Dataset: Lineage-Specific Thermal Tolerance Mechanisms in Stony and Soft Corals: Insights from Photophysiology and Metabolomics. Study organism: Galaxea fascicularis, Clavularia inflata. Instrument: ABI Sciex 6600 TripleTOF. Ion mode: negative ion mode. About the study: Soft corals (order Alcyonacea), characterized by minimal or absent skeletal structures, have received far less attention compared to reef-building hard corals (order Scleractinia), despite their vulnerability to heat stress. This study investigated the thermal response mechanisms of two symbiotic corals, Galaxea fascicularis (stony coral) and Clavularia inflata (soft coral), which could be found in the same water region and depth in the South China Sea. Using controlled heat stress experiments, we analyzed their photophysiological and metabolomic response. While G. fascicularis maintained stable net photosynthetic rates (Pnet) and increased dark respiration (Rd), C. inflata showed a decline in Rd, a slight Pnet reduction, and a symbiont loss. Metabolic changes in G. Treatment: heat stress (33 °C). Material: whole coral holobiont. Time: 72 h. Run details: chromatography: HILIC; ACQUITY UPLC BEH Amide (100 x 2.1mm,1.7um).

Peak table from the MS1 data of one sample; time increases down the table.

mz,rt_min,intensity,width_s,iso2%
1034.496,3.03,5.6e5,5,-
1051.517,3.03,5.5e5,9,-
547.270,3.03,5.4e5,8,-
289.051,3.03,4.9e5,15,-
982.675,3.03,4.6e5,12,-
142.973,3.04,3.4e6,24,-
139.040,3.04,1.4e6,9,-
502.375,3.04,8.3e5,3,-
980.015,3.04,6.7e5,11,-
1078.019,3.04,5.9e5,7,-
517.990,3.04,5.2e5,17,-
1011.267,3.04,4.8e5,13,-
72.943,3.05,3.1e6,24,-
195.976,3.05,2.9e6,24,-
197.973,3.05,1.4e6,23,-
166.051,3.05,1.1e6,10,-
552.368,3.05,8.5e5,4,-
462.989,3.05,8.3e5,22,-
838.505,3.05,6.7e5,17,-
947.007,3.05,6.2e5,14,-
839.337,3.05,5.0e5,12,-
87.973,3.06,1.8e6,23,-
89.970,3.06,1.3e6,24,-
520.328,3.06,9.8e5,3,-
570.321,3.06,9.1e5,3,-
695.336,3.06,7.5e5,9,-
111.045,3.06,6.9e5,11,-
497.660,3.06,6.5e5,17,-
1012.266,3.06,5.5e5,6,-
196.062,3.07,8.8e6,10,-
251.079,3.07,4.5e6,5,-
140.976,3.07,3.4e6,24,-
148.040,3.07,1.3e6,10,-
144.970,3.07,1.3e6,23,-
1052.015,3.07,9.5e5,21,-
356.983,3.07,6.7e5,16,-
500.323,3.07,5.9e5,23,-
125.946,3.07,5.9e5,15,-
490.490,3.07,5.1e5,3,-
783.672,3.07,4.8e5,6,-
551.244,3.08,7.2e6,7,-
178.018,3.08,1.7e6,3,-
522.274,3.08,1.4e6,5,-
180.030,3.08,1.2e6,4,-
136.040,3.08,1.1e6,6,-
132.955,3.08,8.9e5,3,-
946.511,3.08,6.8e5,19,-
112.999,3.09,7.4e6,11,-
132.868,3.09,2.7e6,15,-
558.238,3.09,2.3e6,5,71
134.865,3.09,1.9e6,15,-
127.015,3.09,1.7e6,54,-
836.009,3.09,1.1e6,6,-
574.216,3.09,1.1e6,5,-
980.679,3.09,8.9e5,22,-
354.986,3.09,7.3e5,17,-
397.260,3.09,7.3e5,6,-
301.983,3.09,5.7e5,19,-
783.006,3.09,5.2e5,16,-
524.336,3.11,8.0e6,3,42
128.010,3.11,2.6e6,11,-
255.233,3.11,1.6e6,30,-
522.259,3.11,7.9e5,5,-
576.213,3.11,7.4e5,4,-
152.047,3.11,6.2e5,114,-
101.024,3.12,7.6e6,3,-
88.004,3.12,3.7e6,15,-
552.310,3.12,3.4e6,3,-
602.303,3.12,3.3e6,3,40
167.021,3.12,1.3e6,3,-
190.036,3.12,1.1e6,3,-
117.046,3.12,9.1e5,26,-
136.863,3.12,8.6e5,11,-
172.026,3.12,7.0e5,3,-
161.036,3.12,6.4e5,26,-
881.520,3.12,5.1e5,3,-
94.925,3.13,7.6e6,3,-
180.016,3.13,7.3e6,3,-
234.968,3.13,5.8e6,3,-
98.025,3.13,4.3e6,50,-
179.032,3.13,1.7e6,3,-
483.310,3.13,1.1e6,11,-
144.057,3.13,9.1e5,50,-
725.316,3.13,6.2e5,22,-
162.041,3.13,6.2e5,3,-
273.939,3.14,2.1e6,3,-
275.936,3.14,1.8e6,3,-
254.008,3.14,1.5e6,3,-
528.310,3.14,1.4e6,3,-
578.304,3.14,8.9e5,3,-
157.087,3.14,5.8e5,3,-
114.921,3.14,5.4e5,13,-
137.892,3.14,5.3e5,13,-
136.881,3.14,4.8e5,7,-
159.906,3.15,5.8e6,4,-
178.927,3.15,5.4e6,4,81
224.812,3.15,3.0e6,3,-
436.283,3.15,2.7e6,3,-
226.809,3.15,2.4e6,3,-
256.767,3.15,1.8e6,3,-
240.790,3.15,1.6e6,3,-
222.815,3.15,1.5e6,2,-
262.784,3.15,1.1e6,3,-
182.922,3.15,1.0e6,4,-
258.764,3.15,1.0e6,3,-
577.303,3.15,9.5e5,5,-
242.787,3.15,9.5e5,3,-
126.031,3.15,9.5e5,201,-
123.902,3.15,9.4e5,16,-
138.031,3.15,8.5e5,70,-
94.030,3.15,7.1e5,165,-
97.004,3.15,7.0e5,42,-
141.895,3.15,7.0e5,18,-
111.031,3.15,6.8e5,14,-
103.030,3.15,5.6e5,80,-
102.020,3.15,5.1e5,23,-
150.031,3.15,5.1e5,109,-
628.326,3.15,5.0e5,3,-
116.025,3.16,7.0e6,5,-
110.036,3.16,6.3e6,6,-
152.937,3.16,3.5e6,7,75
176.981,3.16,3.2e6,14,-
124.052,3.16,3.1e6,13,-
205.946,3.16,3.0e6,3,-
122.036,3.16,3.0e6,66,-
100.004,3.16,2.3e6,29,-
168.914,3.16,2.0e6,7,-
178.978,3.16,1.7e6,12,-
207.943,3.16,1.4e6,4,-
112.923,3.16,1.2e6,20,-
228.806,3.16,1.2e6,3,-
124.999,3.16,9.1e5,99,-
231.018,3.16,8.7e5,3,-
107.044,3.16,8.4e5,80,-
156.931,3.16,8.2e5,5,-
264.834,3.16,7.9e5,3,-
161.010,3.16,6.4e5,83,-
110.926,3.16,6.2e5,5,-
185.083,3.16,5.8e5,34,-
210.078,3.16,5.2e5,46,-
120.962,3.16,5.1e5,48,-
115.015,3.16,5.0e5,64,-
170.011,3.16,4.6e5,66,-
182.930,3.17,8.0e6,4,45
136.892,3.17,4.6e6,13,-
112.015,3.17,4.4e6,33,-
192.959,3.17,2.8e6,14,-
170.911,3.17,1.6e6,6,-
209.949,3.17,1.0e6,3,-
163.840,3.17,9.5e5,9,-
759.327,3.17,7.5e5,5,-
206.846,3.17,6.7e5,3,-
176.035,3.17,6.4e5,27,-
130.041,3.18,3.5e6,67,-
655.519,3.18,3.0e6,4,-
226.030,3.18,2.7e6,14,-
135.895,3.18,1.6e6,12,-
118.965,3.18,1.5e6,71,-
159.845,3.18,8.6e5,9,-
169.834,3.18,8.4e5,16,-
161.842,3.18,8.3e5,9,-
159.966,3.18,8.3e5,14,-
111.009,3.18,7.2e5,29,-
165.837,3.18,6.9e5,11,-
173.047,3.18,6.2e5,77,-
186.079,3.18,5.8e5,42,-
160.052,3.18,5.7e5,93,-
197.058,3.18,5.6e5,74,-
170.072,3.18,5.5e5,48,-
508.378,3.18,5.3e5,3,-
100.999,3.18,5.3e5,16,-
258.008,3.18,4.8e5,9,-
294.941,3.18,4.7e5,10,-
139.897,3.19,1.3e6,23,-
125.036,3.19,9.5e5,98,-
252.952,3.19,6.7e5,5,-
146.036,3.19,6.6e5,69,-
83.036,3.19,5.9e5,25,-
84.022,3.19,4.9e5,24,-
134.072,3.19,4.7e5,62,-
79.030,3.20,8.4e6,7,-
568.399,3.20,7.9e6,3,-
551.383,3.20,3.3e6,3,-
205.000,3.20,3.3e6,83,-
544.354,3.20,3.2e6,3,-
514.294,3.20,1.4e6,3,-
98.976,3.20,7.2e5,32,-
193.000,3.20,7.2e5,48,-
747.360,3.20,6.6e5,4,-
783.337,3.20,6.6e5,6,-
120.031,3.20,6.6e5,112,-
71.279,3.20,6.5e5,3,-
83.014,3.20,4.7e5,69,-
93.009,3.22,8.1e6,43,-
116.025,3.22,7.4e6,6,-
89.015,3.22,5.2e6,9,9
105.046,3.22,3.0e6,107,-
115.051,3.22,2.9e6,53,-
109.041,3.22,2.8e6,68,-
120.057,3.22,2.6e6,46,-
627.487,3.22,2.3e6,4,-
107.025,3.22,2.1e6,88,-
192.030,3.22,2.1e6,20,-
97.041,3.22,1.7e6,321,-
169.062,3.22,1.5e6,5,-
132.057,3.22,1.1e6,70,-
98.036,3.22,1.0e6,183,-
524.279,3.22,9.6e5,3,-
194.956,3.22,9.3e5,15,-
86.001,3.22,8.8e5,105,-
580.399,3.22,8.4e5,3,-
476.351,3.22,7.7e5,3,-
132.900,3.22,7.6e5,11,-
506.325,3.22,7.2e5,3,-
506.362,3.22,6.8e5,3,-
699.460,3.22,6.5e5,3,-
167.837,3.22,6.3e5,17,-
173.083,3.22,5.2e5,43,-
179.072,3.22,4.7e5,4,-
135.020,3.23,6.7e6,92,-
87.020,3.23,6.4e6,15,-
119.036,3.23,2.1e6,118,-
554.383,3.23,1.8e6,3,-
303.233,3.23,1.7e6,9,-
133.052,3.23,1.6e6,142,-
153.869,3.23,5.7e5,11,-
185.047,3.23,5.5e5,55,-
636.376,3.23,5.3e5,5,-
721.344,3.23,5.1e5,5,-
480.346,3.24,3.5e6,4,-
462.336,3.24,7.2e5,3,-
196.010,3.24,6.1e5,3,-
537.368,3.24,6.0e5,3,-
149.036,3.24,5.7e5,13,-
119.947,3.24,5.6e5,14,-
427.138,3.24,4.8e5,3,-
213.026,3.25,2.1e6,4,-
229.003,3.25,1.6e6,3,-
317.078,3.25,6.1e5,42,-
82.041,3.26,5.6e6,57,-
478.294,3.26,2.0e6,4,-
159.068,3.26,7.6e5,44,-
85.008,3.26,7.0e5,9,-
975.488,3.26,6.7e5,5,-
498.263,3.26,6.5e5,3,-
123.056,3.26,5.7e5,66,-
523.352,3.26,5.4e5,3,-
540.368,3.27,2.2e6,3,-
96.057,3.27,1.1e6,183,-
939.511,3.27,9.8e5,5,-
283.264,3.27,7.8e5,40,-
147.068,3.27,6.6e5,55,-
198.079,3.27,5.4e5,58,-
132.020,3.27,5.0e5,48,-
136.052,3.28,1.2e6,115,-
372.107,3.28,7.1e5,4,-
113.036,3.29,2.6e6,57,-
94.005,3.29,7.8e5,58,-
334.970,3.29,5.9e5,12,-
255.822,3.29,5.3e5,7,-
257.819,3.29,5.0e5,13,-
452.279,3.30,2.0e6,3,-
122.000,3.30,1.7e6,105,-
439.391,3.30,7.1e5,3,-
170.833,3.30,6.8e5,17,-
195.067,3.30,5.9e5,60,-
80.034,3.30,5.5e5,44,-
681.407,3.30,5.2e5,3,-
100.023,3.30,5.1e5,144,-
121.041,3.31,7.1e5,140,-
140.047,3.31,5.8e5,197,-
139.051,3.31,4.9e5,48,-
425.375,3.33,7.1e6,3,-
671.514,3.33,3.5e6,4,-
124.052,3.33,2.9e6,18,-
452.315,3.33,2.6e6,3,-
143.071,3.33,1.1e6,3,-
169.052,3.33,8.8e5,97,-
133.041,3.33,6.9e5,148,-
657.498,3.34,9.3e6,3,11
110.036,3.34,6.9e6,22,-
117.021,3.34,2.9e6,91,-
92.033,3.34,8.0e5,139,-
168.005,3.34,6.7e5,14,-
117.029,3.34,5.6e5,54,-
253.093,3.34,4.8e5,11,-
411.359,3.35,2.5e6,3,-
438.299,3.35,1.5e6,3,-
643.483,3.35,1.1e6,4,-
211.995,3.35,8.4e5,21,-
208.063,3.35,5.3e5,50,-
144.020,3.35,4.9e5,40,-
653.376,3.36,1.3e6,3,-
148.052,3.36,6.5e5,117,-
689.353,3.36,4.9e5,3,-
397.344,3.37,5.8e6,3,-
216.998,3.37,5.1e5,11,-
87.020,3.38,5.7e6,40,-
484.284,3.38,5.1e5,3,-
75.009,3.39,9.6e6,4,-
85.029,3.39,7.4e6,7,-
303.233,3.39,4.4e6,3,-
275.202,3.39,1.1e6,6,-
186.978,3.39,9.8e5,7,-
73.029,3.39,9.5e5,12,-
301.042,3.39,8.2e5,3,-
232.971,3.39,7.5e5,5,-
279.233,3.39,7.4e5,9,-
480.310,3.39,6.9e5,6,-
119.976,3.39,6.4e5,27,-
317.019,3.39,4.9e5,3,-
193.036,3.39,4.8e5,7,-
907.571,3.40,2.0e6,3,21
281.028,3.40,7.6e5,5,-
966.645,3.40,6.4e5,3,-
272.993,3.40,5.1e5,7,-
494.222,3.41,1.4e6,9,-
292.961,3.41,9.7e5,7,-
893.555,3.41,7.9e5,3,-
257.015,3.41,6.9e5,10,-
199.010,3.41,6.8e5,11,-
213.997,3.41,5.3e5,5,-
155.020,3.41,5.1e5,10,-
879.540,3.43,1.6e6,3,-
450.336,3.44,4.3e6,3,-
92.028,3.44,5.8e5,6,-
83.027,3.44,5.1e5,6,-
229.181,3.45,7.9e5,3,-
436.320,3.47,9.9e5,3,-
230.024,3.47,9.7e5,3,-
226.083,3.48,7.5e5,3,-
124.015,3.48,4.9e5,64,-
130.889,3.49,3.1e6,3,-
453.265,3.49,2.4e6,5,-
737.459,3.49,1.1e6,3,-
79.030,3.50,7.1e6,3,-
259.013,3.50,1.9e6,5,-
912.606,3.50,1.6e6,3,-
725.376,3.50,1.2e6,3,-
421.239,3.50,8.9e5,4,-
422.304,3.50,7.8e5,3,-
672.412,3.50,7.5e5,3,-
116.025,3.51,6.5e6,15,-
90.010,3.51,5.9e6,11,-
89.015,3.51,4.5e6,14,-
79.957,3.52,9.6e5,3,-
164.047,3.54,7.9e5,68,-
699.360,3.55,1.4e6,3,-
379.004,3.55,7.3e5,6,-
318.995,3.55,5.5e5,5,-
94.981,3.56,8.6e6,5,-
236.992,3.56,4.3e6,5,14
79.957,3.56,2.4e6,3,-
156.001,3.56,1.8e6,4,-
332.993,3.56,1.5e6,3,-
136.991,3.56,1.4e6,5,-
137.036,3.56,1.3e6,183,-
332.981,3.56,9.2e5,3,-
161.995,3.56,7.2e5,84,-
394.982,3.56,6.4e5,4,-
354.962,3.56,4.9e5,3,-
212.948,3.57,1.8e6,4,-
252.970,3.57,1.4e6,4,-
264.037,3.57,7.5e5,3,-
280.014,3.57,6.5e5,3,-
214.945,3.57,5.7e5,5,-
78.035,3.57,4.8e5,3,-
125.024,3.57,4.7e5,44,-
79.030,3.58,7.3e6,7,-
677.375,3.58,9.1e5,3,-
469.402,3.59,1.6e6,3,-
653.376,3.59,1.3e6,3,-
341.064,3.59,6.5e5,4,-
467.386,3.60,9.0e5,3,-
110.036,3.61,6.4e6,5,-
671.329,3.61,5.7e6,4,-
455.386,3.61,5.5e6,3,-
415.146,3.61,4.4e6,3,-
325.108,3.61,4.3e6,5,-
397.135,3.61,3.6e6,4,-
151.026,3.61,2.4e6,5,-
707.305,3.61,2.3e6,3,-
168.034,3.61,1.4e6,3,-
731.350,3.61,1.1e6,4,-
275.202,3.61,1.1e6,4,-
709.323,3.62,3.9e6,3,31
89.015,3.62,3.8e6,13,-
103.015,3.62,2.5e6,13,-
733.365,3.62,2.1e6,3,23
465.370,3.62,1.4e6,3,-
216.982,3.62,8.5e5,40,-
509.233,3.62,6.6e5,5,-
695.314,3.62,5.6e5,3,-
564.368,3.64,5.5e6,3,-
112.015,3.64,3.6e6,17,-
449.304,3.64,1.1e6,3,-
333.073,3.64,9.4e5,11,-
190.036,3.64,6.1e5,5,-
523.375,3.64,5.9e5,3,-
108.020,3.65,5.0e6,39,-
